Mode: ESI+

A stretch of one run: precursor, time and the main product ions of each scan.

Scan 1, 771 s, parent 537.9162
msms = [(200.9547, 100), (158.9684, 65), (197.9777, 56), (265.9640, 41), (226.9579, 31), (129.9901, 30), (283.3272, 24), (130.9896, 24), (242.9176, 21), (200.9838, 20), (135.0040, 19), (150.1306, 19), (331.1927, 19), (282.3207, 18), (287.9530, 18), (284.2971, 17), (298.9161, 17), (520.5868, 17), (243.9423, 16), (535.3431, 16), (360.3325, 16), (416.8837, 15), (380.8272, 14), (162.9440, 13), (336.9237, 13), (132.9902, 13), (313.0598, 13), (400.8919, 13)]

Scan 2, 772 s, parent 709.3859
msms = [(226.9548, 100), (709.3873, 51), (707.1874, 42), (158.9657, 40), (488.9385, 28), (510.2492, 28), (265.9672, 28), (268.9662, 28), (411.3475, 28), (552.3384, 28), (407.1724, 27), (502.8943, 26), (312.9894, 26), (404.9226, 26), (227.9492, 25), (472.9158, 25), (498.8945, 25), (302.2148, 24), (390.9486, 24), (271.9807, 24), (200.9570, 23), (298.9197, 23), (514.9099, 23), (232.8977, 22), (218.9251, 22), (517.0917, 22), (707.4825, 21), (298.9782, 21)]

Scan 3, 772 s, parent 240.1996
msms = [(224.1473, 100), (105.0701, 47), (212.1206, 46)]

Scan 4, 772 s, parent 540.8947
msms = [(200.9541, 100), (135.0045, 33), (226.9555, 25), (270.9807, 24), (158.9657, 23), (265.9653, 16), (272.1087, 14), (538.5974, 13), (129.9886, 13), (272.9235, 13), (324.3613, 12), (362.9281, 12), (337.9380, 12), (251.1281, 11), (266.9738, 11), (315.9929, 11), (174.9580, 11), (538.4836, 11), (153.0539, 11), (255.2925, 11), (202.9665, 10), (282.3174, 9), (404.9186, 9), (539.3740, 8), (488.8461, 8), (161.0215, 8), (338.1282, 8), (415.8847, 8)]

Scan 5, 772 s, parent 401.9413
msms = [(129.9881, 100), (283.2528, 34), (200.9500, 31), (245.8951, 31), (131.9983, 30), (198.0238, 30), (158.9648, 28), (311.3017, 27), (197.9746, 25), (211.0958, 23), (231.1223, 21), (284.2602, 20), (314.8830, 13), (304.0443, 6), (369.6897, 3)]

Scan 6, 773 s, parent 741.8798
msms = [(226.9553, 100), (265.9667, 92), (336.9262, 91), (200.9549, 48), (158.9648, 34), (404.9215, 34), (430.9212, 29), (337.9287, 22), (402.9465, 22), (129.9893, 21), (437.2030, 21), (692.8165, 21), (162.9338, 20), (553.8783, 20), (401.9462, 19), (472.9052, 19), (217.9368, 19), (273.0846, 19), (362.9409, 18), (328.8896, 18), (473.9132, 18), (511.9500, 18), (629.1051, 18), (268.9498, 17), (582.8946, 17), (227.9624, 16), (313.2113, 16), (405.9405, 16)]

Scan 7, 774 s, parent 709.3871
msms = [(226.9535, 100), (336.9326, 70), (245.0782, 55), (612.8684, 54), (368.8942, 50), (709.3832, 48), (651.8903, 46), (158.9623, 44), (197.9762, 44), (405.9284, 44), (518.5862, 44), (353.2764, 43), (242.9216, 41), (267.9651, 41), (661.4064, 40), (200.9539, 38), (386.3895, 38), (451.2799, 38), (663.4656, 38), (158.9172, 37), (706.5154, 37), (295.9508, 36), (366.9130, 36), (663.8706, 36), (371.1682, 35), (447.9059, 35), (514.9082, 35), (140.9553, 35)]

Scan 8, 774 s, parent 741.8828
msms = [(265.9649, 100), (336.9310, 76), (226.9561, 68), (200.9539, 51), (158.9691, 31), (129.9868, 28), (404.9178, 27), (472.9142, 27), (382.9079, 23), (382.3107, 22), (333.9672, 21), (537.1682, 21), (227.9624, 21), (201.9527, 20), (668.8230, 20), (436.9076, 19), (262.9393, 19), (583.9089, 18), (135.0029, 17), (362.9234, 17), (509.9885, 17), (273.1175, 17), (491.9002, 16), (304.9716, 16), (328.9907, 16), (366.9113, 15), (120.9883, 15), (455.0504, 15)]

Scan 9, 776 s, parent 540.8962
msms = [(200.9536, 100), (226.9531, 30), (129.9931, 22), (269.0021, 21), (158.9687, 20), (300.9084, 19), (133.0844, 18), (230.9396, 18), (242.9289, 17), (108.9465, 16), (242.3069, 16), (507.2731, 15), (275.1440, 14), (268.9760, 14), (284.3194, 14), (460.8596, 14), (282.3274, 13), (420.8591, 13), (466.8689, 13), (539.3752, 13), (202.9977, 13), (311.0068, 12), (492.2711, 11), (538.5846, 11), (492.5670, 10), (290.9563, 10), (345.2355, 10), (310.9331, 9)]

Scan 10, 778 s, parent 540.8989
msms = [(200.9561, 100), (158.9662, 23), (197.9805, 20), (254.2887, 19), (201.9612, 16), (226.9609, 16), (270.9847, 16), (282.3144, 15), (135.0040, 13), (472.3461, 12), (211.0900, 12), (141.9897, 11), (227.9624, 11), (242.9238, 11), (202.9665, 11), (228.9581, 11), (406.9275, 11), (538.2296, 11), (265.9713, 11), (504.8242, 11), (129.9871, 10), (248.0626, 10), (485.4068, 10), (120.9380, 9), (538.5953, 9), (224.0966, 9), (467.8671, 8), (247.9560, 8)]

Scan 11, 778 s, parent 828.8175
msms = [(226.9549, 100), (488.8752, 71), (362.9345, 59), (430.9162, 46), (624.8507, 43), (625.8896, 32), (200.9573, 30), (608.8855, 30), (634.8968, 28), (265.9621, 26), (694.8504, 26), (728.8271, 24), (557.8902, 24), (690.8760, 22), (566.9172, 22), (645.8373, 21), (197.9734, 21), (556.8582, 21), (158.9672, 21), (216.9243, 21), (434.9007, 21), (516.8835, 20), (584.9818, 20), (537.9064, 20), (556.8794, 20), (132.9880, 19), (136.0045, 19), (472.8997, 19)]

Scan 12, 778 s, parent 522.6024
msms = [(522.6046, 100), (226.9525, 18), (193.0923, 14), (253.1538, 13), (219.0988, 11), (158.9673, 11), (226.2588, 10), (256.9424, 10), (141.9660, 10), (264.1638, 9), (369.9078, 9), (379.1668, 9), (132.9850, 9), (162.9484, 9), (520.3244, 9), (249.9233, 9), (252.9765, 8), (221.1214, 8), (397.0876, 8), (270.3192, 8), (288.2029, 8), (239.0466, 7), (232.0612, 7), (267.0862, 7), (291.2076, 7), (455.3264, 6), (520.2509, 6), (341.1725, 5)]
